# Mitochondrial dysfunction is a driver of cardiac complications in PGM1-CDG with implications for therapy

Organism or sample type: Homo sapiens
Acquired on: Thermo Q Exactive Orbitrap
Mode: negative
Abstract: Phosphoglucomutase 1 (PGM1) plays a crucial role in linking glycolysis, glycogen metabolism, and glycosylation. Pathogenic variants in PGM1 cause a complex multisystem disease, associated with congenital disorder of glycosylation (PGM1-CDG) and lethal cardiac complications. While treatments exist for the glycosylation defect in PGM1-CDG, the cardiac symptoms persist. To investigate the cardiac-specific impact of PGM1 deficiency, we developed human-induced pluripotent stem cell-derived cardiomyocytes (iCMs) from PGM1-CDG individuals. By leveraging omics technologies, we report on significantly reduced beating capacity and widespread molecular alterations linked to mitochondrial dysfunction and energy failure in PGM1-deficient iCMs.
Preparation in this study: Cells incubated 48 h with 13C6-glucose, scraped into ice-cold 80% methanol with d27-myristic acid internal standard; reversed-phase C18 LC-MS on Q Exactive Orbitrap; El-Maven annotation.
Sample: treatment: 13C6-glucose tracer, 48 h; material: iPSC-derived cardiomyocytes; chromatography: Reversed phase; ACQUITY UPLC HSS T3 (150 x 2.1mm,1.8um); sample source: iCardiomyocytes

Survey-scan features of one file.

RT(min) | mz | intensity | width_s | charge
30.90 | 445.320 | 5.0e5 | 14 | -
30.90 | 280.158 | 4.3e5 | 22 | -
30.90 | 210.150 | 7.3e6 | 9 | -
30.90 | 584.633 | 8.4e5 | 15 | -
30.90 | 253.821 | 7.0e5 | 5 | -
30.90 | 349.352 | 5.3e5 | 11 | -
30.91 | 227.202 | 7.7e6 | 12 | 1
30.91 | 253.191 | 1.7e6 | 5 | -
30.91 | 254.330 | 1.4e6 | 13 | -
30.91 | 335.367 | 1.3e6 | 18 | -
30.91 | 482.580 | 8.6e5 | 8 | -
30.91 | 187.098 | 6.9e5 | 18 | -
30.91 | 173.937 | 4.3e5 | 65 | -
30.92 | 254.378 | 9.8e6 | 5 | 1
30.92 | 253.372 | 2.8e6 | 6 | -
30.92 | 700.731 | 1.7e6 | 15 | -
30.92 | 509.769 | 6.4e5 | 5 | -
30.92 | 252.364 | 6.2e5 | 5 | -
30.93 | 336.373 | 4.3e6 | 18 | -
30.93 | 254.382 | 2.8e6 | 11 | 1
30.93 | 255.381 | 1.6e6 | 6 | -
30.93 | 253.376 | 7.6e5 | 13 | -
30.93 | 254.924 | 7.4e5 | 5 | -
30.94 | 254.380 | 3.6e6 | 7 | 1
30.94 | 253.374 | 9.6e5 | 5 | -
30.94 | 112.002 | 7.8e5 | 388 | -
30.94 | 384.178 | 4.8e5 | 19 | -
30.94 | 588.641 | 4.7e5 | 6 | -
30.94 | 373.306 | 4.5e5 | 16 | -
30.95 | 353.269 | 1.5e6 | 8 | 1
30.96 | 318.243 | 1.1e7 | 7 | 1
30.96 | 519.381 | 4.6e5 | 21 | -
30.97 | 210.150 | 7.6e6 | 116 | -
30.97 | 254.263 | 8.2e5 | 5 | -
30.97 | 650.519 | 5.9e5 | 9 | -
30.97 | 455.422 | 5.7e5 | 9 | -
30.98 | 301.217 | 1.7e6 | 9 | 1
30.98 | 213.075 | 5.5e5 | 286 | -
31.00 | 643.675 | 1.1e6 | 5 | 1
31.02 | 388.296 | 1.8e6 | 12 | 1
31.03 | 448.318 | 3.1e6 | 12 | 1
31.04 | 455.349 | 7.4e5 | 15 | -
31.05 | 469.401 | 5.2e5 | 12 | 1
31.05 | 414.286 | 4.4e5 | 10 | -
31.06 | 397.307 | 1.6e6 | 10 | 1
31.06 | 277.217 | 5.7e5 | 12 | -
31.06 | 142.087 | 4.3e5 | 45 | -
31.07 | 228.160 | 7.4e5 | 62 | -
31.08 | 339.301 | 2.4e6 | 9 | 1
31.10 | 299.201 | 5.2e5 | 10 | -
31.10 | 414.314 | 1.5e6 | 14 | -
31.10 | 424.343 | 1.4e6 | 10 | 1
31.10 | 454.365 | 6.3e5 | 10 | 1
31.11 | 378.337 | 7.1e6 | 10 | 1
31.11 | 415.317 | 4.9e6 | 11 | -
31.11 | 355.296 | 3.8e6 | 12 | 1
31.11 | 394.344 | 6.3e5 | 9 | 1
31.11 | 416.311 | 5.1e5 | 14 | -
31.12 | 383.174 | 3.8e6 | 26 | -
31.12 | 481.401 | 1.1e6 | 8 | 1
31.12 | 415.354 | 8.5e5 | 12 | 1
31.12 | 212.080 | 4.4e5 | 21 | -
31.14 | 171.103 | 7.2e5 | 13 | -
31.14 | 443.349 | 6.3e5 | 57 | 1
31.16 | 110.976 | 1.4e6 | 198 | -
31.16 | 323.153 | 9.8e5 | 16 | -
31.17 | 125.097 | 5.0e5 | 14 | -
31.19 | 773.679 | 5.9e5 | 11 | -
31.21 | 254.249 | 3.5e6 | 10 | 1
31.21 | 759.664 | 1.4e6 | 12 | 1
31.22 | 578.491 | 6.2e5 | 35 | -
31.23 | 314.270 | 9.0e5 | 10 | 1
31.25 | 253.217 | 7.3e6 | 13 | 1
31.25 | 439.318 | 1.3e6 | 14 | 1
31.26 | 363.277 | 5.2e5 | 14 | -
31.26 | 435.336 | 4.4e5 | 11 | -
31.28 | 454.354 | 6.7e5 | 14 | 1
31.29 | 447.344 | 7.3e5 | 10 | 1
31.30 | 411.323 | 7.1e5 | 16 | 1
31.31 | 556.386 | 1.3e6 | 14 | -
31.33 | 395.364 | 1.3e6 | 19 | 1
31.33 | 238.218 | 7.4e5 | 12 | 1
31.33 | 269.260 | 4.7e5 | 14 | -
31.34 | 455.385 | 1.0e7 | 12 | 1
31.34 | 431.341 | 1.0e6 | 10 | 1
31.34 | 557.390 | 4.5e5 | 13 | -
31.35 | 220.207 | 6.4e5 | 11 | -
31.35 | 441.370 | 4.8e5 | 20 | -
31.35 | 212.071 | 4.4e5 | 22 | -
31.36 | 341.280 | 6.6e5 | 12 | -
31.36 | 532.389 | 4.7e5 | 15 | 1
31.37 | 170.119 | 2.6e6 | 17 | -
31.37 | 556.434 | 6.9e5 | 15 | 1
31.37 | 341.269 | 4.7e5 | 14 | -
31.39 | 387.322 | 5.4e6 | 16 | 1
31.40 | 115.921 | 1.6e7 | 3 | -
31.40 | 267.244 | 1.8e6 | 17 | 1
31.41 | 270.399 | 2.0e6 | 12 | 1
31.41 | 327.301 | 6.2e5 | 12 | 1
31.42 | 269.393 | 6.0e5 | 11 | -
31.43 | 467.349 | 9.7e5 | 32 | 1
31.44 | 253.365 | 2.7e6 | 26 | -
31.45 | 394.352 | 7.3e5 | 16 | -
31.47 | 346.286 | 7.2e5 | 29 | -
31.48 | 407.328 | 8.9e5 | 21 | -
31.49 | 196.171 | 5.7e5 | 41 | -
31.50 | 402.312 | 4.0e6 | 9 | 1
31.50 | 105.019 | 4.9e5 | 3 | -
31.50 | 172.134 | 4.5e5 | 2 | -
31.51 | 462.334 | 6.6e6 | 10 | 1
31.51 | 212.070 | 4.8e5 | 47 | -
31.52 | 241.217 | 5.0e6 | 10 | 1
31.52 | 438.289 | 5.7e5 | 9 | 1
31.52 | 469.438 | 5.3e5 | 10 | 1
31.53 | 326.269 | 1.8e6 | 18 | -
31.53 | 369.275 | 1.3e6 | 10 | 1
31.53 | 498.355 | 4.6e5 | 12 | -
31.54 | 130.944 | 1.1e7 | 16 | -
31.54 | 386.291 | 1.1e6 | 16 | -
31.54 | 142.124 | 8.0e5 | 63 | -
31.55 | 346.286 | 8.2e5 | 5 | -
31.55 | 518.370 | 4.3e5 | 15 | -
31.56 | 425.338 | 1.0e6 | 15 | -
31.59 | 303.232 | 2.4e6 | 10 | 1
31.60 | 337.285 | 2.4e6 | 20 | 1
31.60 | 335.270 | 1.5e6 | 10 | 1
31.61 | 457.365 | 2.4e6 | 38 | 1
31.61 | 481.401 | 1.4e6 | 11 | 1
31.61 | 409.343 | 6.1e5 | 13 | 1
31.61 | 433.320 | 4.8e5 | 40 | -
31.63 | 469.365 | 2.1e6 | 13 | 1
31.63 | 414.333 | 1.2e6 | 10 | 1
31.63 | 283.239 | 1.2e6 | 11 | 1
31.63 | 354.312 | 5.3e5 | 9 | -
31.65 | 484.376 | 5.6e5 | 13 | 1
31.65 | 346.286 | 7.8e5 | 4 | -
31.67 | 279.232 | 1.4e7 | 12 | 1
31.67 | 611.508 | 5.5e5 | 10 | 1
31.73 | 471.381 | 5.2e5 | 17 | -
31.75 | 459.380 | 9.1e5 | 15 | 1
31.77 | 413.291 | 1.4e6 | 9 | 1
31.77 | 346.286 | 9.3e5 | 7 | -
31.78 | 695.311 | 1.2e7 | 9 | 1
31.78 | 711.306 | 6.3e5 | 6 | 1
31.78 | 77.260 | 4.3e5 | 6 | -
31.81 | 447.344 | 5.1e5 | 13 | -
31.82 | 254.371 | 5.0e6 | 5 | -
31.83 | 115.921 | 1.6e7 | 6 | -
31.83 | 279.244 | 1.1e6 | 14 | -
31.85 | 212.080 | 4.5e5 | 9 | -
31.86 | 354.264 | 4.8e5 | 13 | -
31.87 | 346.286 | 9.2e5 | 4 | -
31.88 | 355.296 | 4.4e6 | 10 | 1
31.88 | 267.233 | 6.3e5 | 14 | 1
31.89 | 393.294 | 4.6e5 | 14 | -
31.90 | 115.921 | 1.5e7 | 3 | -
31.90 | 254.371 | 4.6e6 | 5 | -
31.91 | 381.348 | 1.4e6 | 12 | 1
31.91 | 441.370 | 1.2e6 | 15 | 1
31.91 | 212.070 | 5.0e5 | 14 | -
31.91 | 441.333 | 4.3e5 | 10 | 1
31.92 | 487.376 | 9.5e5 | 14 | 1
31.94 | 346.286 | 8.2e5 | 5 | -
31.95 | 130.944 | 1.1e7 | 15 | -
31.97 | 314.270 | 4.9e5 | 12 | -
31.98 | 329.248 | 8.2e5 | 10 | 1
31.98 | 455.422 | 6.2e5 | 18 | 1
31.99 | 486.392 | 8.8e5 | 10 | 1
31.99 | 426.370 | 4.9e5 | 9 | 1
32.02 | 453.370 | 1.2e6 | 18 | 1
32.03 | 254.371 | 4.3e6 | 3 | -
32.03 | 393.348 | 3.5e6 | 9 | 1
32.03 | 457.401 | 2.1e6 | 19 | 1
32.04 | 286.427 | 4.3e6 | 10 | 1
32.04 | 285.421 | 1.3e6 | 10 | -
32.04 | 346.286 | 9.8e5 | 5 | -
32.04 | 440.321 | 5.4e5 | 10 | -
32.05 | 331.267 | 7.6e6 | 174 | 1
32.05 | 108.996 | 1.7e6 | 209 | -
32.05 | 419.283 | 4.5e5 | 79 | -
32.06 | 158.119 | 7.0e6 | 109 | 1
32.07 | 439.318 | 2.1e6 | 9 | -
32.07 | 346.286 | 9.2e5 | 6 | -
32.08 | 256.236 | 7.2e6 | 3 | -
32.08 | 473.360 | 7.0e5 | 13 | 1
32.08 | 427.354 | 4.6e5 | 15 | -
32.08 | 212.080 | 4.4e5 | 13 | -
32.09 | 115.921 | 1.6e7 | 3 | -
32.10 | 536.444 | 4.6e5 | 10 | 1
32.11 | 337.322 | 4.5e6 | 12 | 1
32.11 | 397.343 | 8.6e5 | 12 | 1
32.15 | 443.385 | 8.2e5 | 42 | -
32.16 | 367.243 | 1.7e6 | 125 | -
32.16 | 583.353 | 1.0e6 | 185 | -
32.16 | 533.455 | 7.9e5 | 10 | -
32.16 | 414.358 | 7.7e5 | 10 | 1
32.16 | 369.240 | 6.6e5 | 32 | -
32.16 | 821.531 | 5.9e5 | 23 | -
32.16 | 481.331 | 5.3e5 | 21 | -
32.16 | 365.236 | 4.6e5 | 8 | -
